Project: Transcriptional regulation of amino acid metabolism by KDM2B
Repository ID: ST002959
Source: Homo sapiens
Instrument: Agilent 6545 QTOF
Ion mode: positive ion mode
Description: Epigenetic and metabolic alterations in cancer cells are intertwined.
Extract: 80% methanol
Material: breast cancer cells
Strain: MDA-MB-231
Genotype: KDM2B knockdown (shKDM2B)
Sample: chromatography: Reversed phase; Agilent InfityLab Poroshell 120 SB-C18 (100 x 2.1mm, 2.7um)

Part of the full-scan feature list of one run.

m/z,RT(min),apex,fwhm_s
328.897,1.03,1.7e5,3
376.971,1.03,1.5e5,3
181.001,1.04,1.4e6,5
143.997,1.04,8.8e5,5
125.986,1.04,8.4e5,6
172.978,1.04,7.9e5,4
114.987,1.04,7.5e5,4
88.991,1.04,6.4e5,5
140.952,1.04,6.3e5,4
146.030,1.04,6.3e5,4
132.077,1.04,5.9e5,4
174.975,1.04,5.9e5,3
161.029,1.04,5.4e5,4
195.017,1.04,5.4e5,4
176.970,1.04,5.3e5,5
158.012,1.04,4.9e5,5
214.988,1.04,4.9e5,3
286.958,1.04,4.4e5,3
346.908,1.04,3.7e5,3
171.991,1.04,2.9e5,5
332.963,1.04,2.7e5,2
231.966,1.04,2.6e5,3
264.954,1.04,2.4e5,4
109.035,1.04,2.4e5,3
198.939,1.04,2.3e5,4
311.141,1.04,1.7e5,3
215.989,1.04,1.6e5,3
268.960,1.05,8.9e5,3
110.009,1.05,7.7e5,5
282.975,1.05,6.5e5,3
282.127,1.05,4.3e5,3
305.147,1.05,4.0e5,2
232.180,1.05,2.7e5,12
307.143,1.05,1.8e5,2
168.995,1.06,1.4e6,3
318.937,1.06,1.3e6,3
402.901,1.06,1.2e6,2
386.924,1.06,1.1e6,3
470.889,1.06,1.1e6,3
334.913,1.06,1.1e6,3
170.957,1.06,1.0e6,4
454.912,1.06,9.8e5,3
538.875,1.06,8.5e5,3
225.204,1.06,3.3e5,4
111.089,1.06,1.9e5,5
206.954,1.07,1.1e6,3
168.147,1.07,1.0e6,5
590.886,1.07,9.6e5,3
205.957,1.07,9.2e5,3
658.872,1.07,8.4e5,3
522.898,1.07,8.0e5,3
606.862,1.07,6.7e5,3
184.973,1.07,5.5e5,3
304.894,1.07,3.8e5,3
720.843,1.07,3.0e5,3
600.283,1.08,1.3e6,5
764.833,1.08,1.1e6,3
540.881,1.08,6.2e5,3
327.051,1.08,4.4e5,3
259.063,1.08,3.4e5,3
629.859,1.08,3.1e5,3
441.297,1.08,2.8e5,5
160.180,1.10,1.4e6,8
554.855,1.10,1.1e6,2
193.131,1.10,9.2e5,5
191.076,1.10,7.9e5,3
435.398,1.10,7.5e5,5
622.841,1.10,7.4e5,3
115.037,1.10,4.8e5,3
82.027,1.10,2.7e5,5
186.912,1.11,1.1e6,3
263.146,1.11,7.7e5,5
84.081,1.12,1.3e6,8
124.937,1.12,8.4e5,2
144.952,1.12,5.4e5,2
246.867,1.12,5.1e5,2
166.934,1.12,4.2e5,2
464.752,1.13,1.2e6,2
614.599,1.17,1.4e6,3
626.626,1.17,1.3e6,3
234.893,1.17,1.3e6,3
572.635,1.17,1.3e6,5
506.626,1.17,1.3e6,3
618.594,1.17,1.0e6,3
504.628,1.17,1.0e6,4
732.513,1.17,9.5e5,3
630.595,1.17,9.4e5,4
734.511,1.17,9.3e5,3
554.646,1.17,8.9e5,3
632.596,1.17,8.9e5,4
414.735,1.17,8.8e5,3
674.555,1.17,8.6e5,3
530.653,1.17,8.5e5,3
564.584,1.17,8.3e5,3
676.553,1.17,8.3e5,3
582.665,1.17,8.0e5,3
522.709,1.17,7.9e5,3
672.559,1.17,7.2e5,3
690.554,1.17,7.2e5,5
790.472,1.17,7.2e5,3
532.649,1.17,6.9e5,3
684.584,1.17,6.9e5,3
114.893,1.17,6.7e5,3
792.468,1.17,6.7e5,3
590.607,1.17,6.5e5,3
730.515,1.17,6.1e5,3
692.550,1.17,6.0e5,3
744.540,1.17,5.7e5,3
588.610,1.17,5.6e5,3
688.556,1.17,5.5e5,4
642.623,1.17,5.4e5,3
788.475,1.17,5.2e5,3
740.546,1.17,4.9e5,2
288.768,1.17,4.8e5,3
794.466,1.17,4.6e5,3
796.417,1.17,4.6e5,3
678.551,1.17,4.4e5,2
638.627,1.17,4.4e5,3
416.731,1.17,4.3e5,3
580.670,1.17,4.2e5,4
736.509,1.17,4.2e5,3
662.528,1.17,4.1e5,3
700.580,1.17,4.1e5,3
706.527,1.17,4.0e5,3
748.509,1.17,3.9e5,3
620.546,1.17,3.7e5,3
100.917,1.17,3.7e5,3
648.567,1.17,3.6e5,3
708.519,1.17,3.6e5,3
528.655,1.17,3.5e5,3
646.570,1.17,3.5e5,4
422.767,1.17,3.3e5,2
806.445,1.17,3.3e5,3
704.528,1.17,3.2e5,3
698.583,1.17,3.1e5,4
670.563,1.17,3.0e5,4
746.513,1.17,2.7e5,3
404.685,1.17,2.7e5,3
592.603,1.17,2.4e5,3
346.726,1.17,2.3e5,3
840.447,1.17,1.9e5,4
758.539,1.17,1.9e5,3
170.854,1.17,1.7e5,2
856.464,1.17,1.7e5,3
296.820,1.19,1.4e6,4
574.632,1.19,1.3e6,4
154.880,1.19,1.3e6,4
298.817,1.19,1.1e6,4
251.159,1.19,1.1e6,4
350.810,1.19,1.0e6,3
486.657,1.19,1.0e6,3
472.693,1.19,9.5e5,4
156.877,1.19,9.5e5,4
512.680,1.19,9.5e5,3
356.776,1.19,9.4e5,4
354.779,1.19,8.8e5,6
526.704,1.19,7.8e5,3
412.738,1.19,7.1e5,4
186.912,1.19,7.1e5,3
610.562,1.19,6.7e5,3
474.690,1.19,6.5e5,4
552.604,1.19,6.4e5,3
106.951,1.19,6.3e5,3
622.544,1.19,6.0e5,3
470.695,1.19,5.4e5,5
798.414,1.19,5.2e5,3
634.591,1.19,4.9e5,4
544.615,1.19,4.8e5,3
178.058,1.19,4.7e5,3
358.773,1.19,4.6e5,3
245.233,1.19,4.4e5,3
612.604,1.19,4.3e5,3
441.297,1.19,2.7e5,3
98.021,1.19,2.4e5,2
854.467,1.19,2.0e5,3
550.607,1.20,1.4e6,3
608.566,1.20,1.3e6,4
266.010,1.20,1.2e6,4
782.439,1.20,1.1e6,3
784.437,1.20,1.0e6,3
250.995,1.20,1.0e6,3
308.954,1.20,1.0e6,3
271.040,1.20,1.0e6,3
604.571,1.20,9.4e5,3
364.915,1.20,9.3e5,3
225.034,1.20,9.1e5,5
780.446,1.20,8.9e5,4
366.912,1.20,8.5e5,3
664.527,1.20,8.3e5,3
338.049,1.20,8.0e5,4
666.524,1.20,6.9e5,3
316.986,1.20,6.6e5,3
197.100,1.20,6.2e5,4
401.913,1.20,5.7e5,3
403.909,1.20,5.6e5,3
422.874,1.20,4.7e5,3
124.037,1.20,4.7e5,2
778.448,1.20,4.5e5,3
570.639,1.20,4.5e5,4
155.042,1.20,4.4e5,4
340.047,1.20,3.7e5,4
330.995,1.20,2.8e5,3
307.652,1.20,2.5e5,4
866.420,1.20,2.5e5,3
161.128,1.20,2.1e5,3
151.047,1.21,1.4e6,5
329.922,1.21,1.3e6,3
145.985,1.21,1.2e6,3
368.957,1.21,1.1e6,3
106.050,1.21,1.0e6,5
251.979,1.21,9.6e5,4
518.719,1.21,8.8e5,7
328.998,1.21,8.6e5,4
492.845,1.21,8.4e5,3
331.919,1.21,7.5e5,3
349.121,1.21,6.5e5,4
389.879,1.21,6.5e5,3
344.844,1.21,6.5e5,6
434.886,1.21,5.7e5,2
402.801,1.21,5.5e5,7
381.927,1.21,5.0e5,3
350.228,1.21,4.5e5,3
428.913,1.21,4.3e5,3
445.840,1.21,4.2e5,3
394.899,1.21,3.9e5,4
509.837,1.21,3.8e5,2
223.984,1.21,3.5e5,3
392.901,1.21,3.1e5,3
370.954,1.21,2.8e5,4
497.844,1.21,2.6e5,3
238.045,1.21,2.5e5,5
396.008,1.21,2.5e5,4
438.928,1.22,1.4e6,6
134.045,1.22,1.2e6,3
391.922,1.22,9.9e5,5
440.925,1.22,8.9e5,5
296.065,1.22,8.1e5,3
556.841,1.22,6.4e5,4
430.957,1.22,6.2e5,4
449.881,1.22,5.6e5,4
498.883,1.22,5.5e5,5
399.144,1.22,5.4e5,3
347.995,1.22,5.1e5,7
330.893,1.22,5.0e5,7
246.180,1.22,4.3e5,3
341.946,1.22,4.3e5,4
460.909,1.22,4.2e5,4
108.011,1.22,4.0e5,4
451.878,1.22,3.8e5,4
334.943,1.22,3.4e5,7
336.940,1.22,3.2e5,3
393.920,1.22,2.7e5,5
399.905,1.22,2.7e5,3
560.884,1.22,2.6e5,3
569.840,1.22,2.6e5,5
452.027,1.22,2.5e5,3
462.906,1.22,2.2e5,5
463.912,1.22,2.1e5,7
304.031,1.23,1.4e6,5
382.966,1.23,1.1e6,5
140.037,1.23,1.1e6,5
283.988,1.23,1.1e6,3
86.060,1.23,1.0e6,5
408.975,1.23,6.8e5,3
252.107,1.23,5.6e5,3
511.882,1.23,5.4e5,4
322.110,1.23,3.7e5,3
371.103,1.23,3.7e5,4
361.058,1.23,3.4e5,4
139.085,1.23,2.8e5,5
514.028,1.23,2.7e5,3
216.063,1.23,2.6e5,3
378.068,1.23,2.6e5,3
109.028,1.23,2.5e5,4
550.916,1.23,2.4e5,3
520.764,1.23,2.3e5,7
300.862,1.23,2.3e5,7
649.878,1.23,2.1e5,3
631.839,1.23,1.9e5,3
297.967,1.23,1.9e5,4
135.080,1.23,1.7e5,3
301.028,1.24,1.3e6,5
331.111,1.24,1.3e6,5
87.044,1.24,1.3e6,4
453.923,1.24,1.2e6,4
372.087,1.24,1.1e6,4
387.977,1.24,1.1e6,3
350.105,1.24,1.0e6,4
404.847,1.24,9.8e5,5
116.995,1.24,9.3e5,3
338.902,1.24,8.8e5,3
100.989,1.24,8.4e5,3
207.998,1.24,8.0e5,4
113.000,1.24,7.1e5,3
551.899,1.24,7.1e5,3
573.882,1.24,6.5e5,3
386.993,1.24,6.4e5,3
254.149,1.24,6.0e5,3
186.016,1.24,5.6e5,5
498.782,1.24,5.6e5,5
445.972,1.24,5.6e5,3
622.783,1.24,5.5e5,3
336.838,1.24,5.5e5,5
398.838,1.24,5.4e5,3
540.946,1.24,5.1e5,3
562.929,1.24,5.1e5,3
279.047,1.24,5.0e5,3
529.917,1.24,4.9e5,3
166.053,1.24,4.4e5,5
327.956,1.24,4.3e5,4
462.805,1.24,3.7e5,5
400.049,1.24,3.7e5,5
671.858,1.24,3.6e5,3
349.938,1.24,3.5e5,5
94.065,1.24,3.4e5,3
560.781,1.24,3.1e5,5
396.943,1.24,3.1e5,4
693.840,1.24,3.1e5,3
423.990,1.24,3.1e5,5
620.886,1.24,2.7e5,3
441.073,1.24,2.6e5,4
485.954,1.24,2.6e5,3
682.888,1.24,2.5e5,3
160.920,1.24,2.5e5,6
353.092,1.24,2.5e5,5
481.017,1.24,2.3e5,3
499.033,1.24,2.3e5,5
469.897,1.24,2.2e5,3
503.929,1.24,1.9e5,6
492.046,1.24,1.5e5,3
480.842,1.25,1.0e6,3
502.824,1.25,1.0e6,3
97.029,1.25,7.4e5,6
500.929,1.25,7.0e5,5
458.860,1.25,5.0e5,3
600.800,1.25,4.7e5,3
372.373,1.25,3.8e5,5
558.887,1.25,3.6e5,5
524.805,1.25,2.8e5,3
351.141,1.25,2.4e5,5
561.033,1.25,2.2e5,3
183.086,1.25,2.1e5,4
390.998,1.25,2.1e5,5
580.868,1.25,1.9e5,5
291.118,1.25,1.7e5,5
458.008,1.25,1.6e5,4
282.118,1.26,1.2e6,5
168.032,1.26,3.0e5,4
241.970,1.26,2.9e5,5
442.820,1.26,2.3e5,4
315.142,1.27,5.7e5,4
181.033,1.27,5.3e5,5
229.129,1.27,4.3e5,3
452.053,1.27,1.9e5,4
913.949,1.27,1.8e5,5
772.011,1.29,6.1e5,9
274.017,1.29,5.2e5,3
511.095,1.29,4.6e5,5
235.092,1.29,4.4e5,5
489.113,1.29,4.3e5,6
793.992,1.29,4.2e5,9
750.027,1.29,2.9e5,9
212.017,1.29,2.7e5,4
192.987,1.29,2.6e5,6
389.179,1.29,2.5e5,3
172.152,1.29,2.4e5,11
891.967,1.29,2.1e5,7
332.094,1.30,1.3e6,7
176.040,1.30,6.3e5,3
103.039,1.30,5.7e5,24
374.782,1.30,5.6e5,5
426.007,1.30,4.0e5,7
271.039,1.30,3.8e5,3
354.077,1.30,3.6e5,6
257.074,1.30,2.5e5,5
851.948,1.30,1.7e5,8
233.062,1.30,1.7e5,6
514.678,1.30,1.6e5,5
214.969,1.30,1.5e5,6
398.761,1.31,3.5e5,5
173.042,1.31,3.4e5,7
364.037,1.31,2.4e5,4
246.133,1.31,2.2e5,7
331.302,1.31,2.1e5,26
227.063,1.31,2.0e5,3
277.948,1.31,1.9e5,3
212.953,1.31,1.6e5,6
158.154,1.31,1.6e5,6
441.297,1.31,1.6e5,19
298.100,1.32,3.5e5,4
217.993,1.32,3.1e5,5
253.969,1.32,3.0e5,3
789.951,1.32,2.5e5,7
432.693,1.32,2.4e5,4
275.951,1.32,2.2e5,4
255.966,1.32,2.0e5,4
315.969,1.32,1.8e5,4
276.118,1.33,1.0e6,5
427.094,1.33,8.3e5,5
223.012,1.33,7.4e5,3
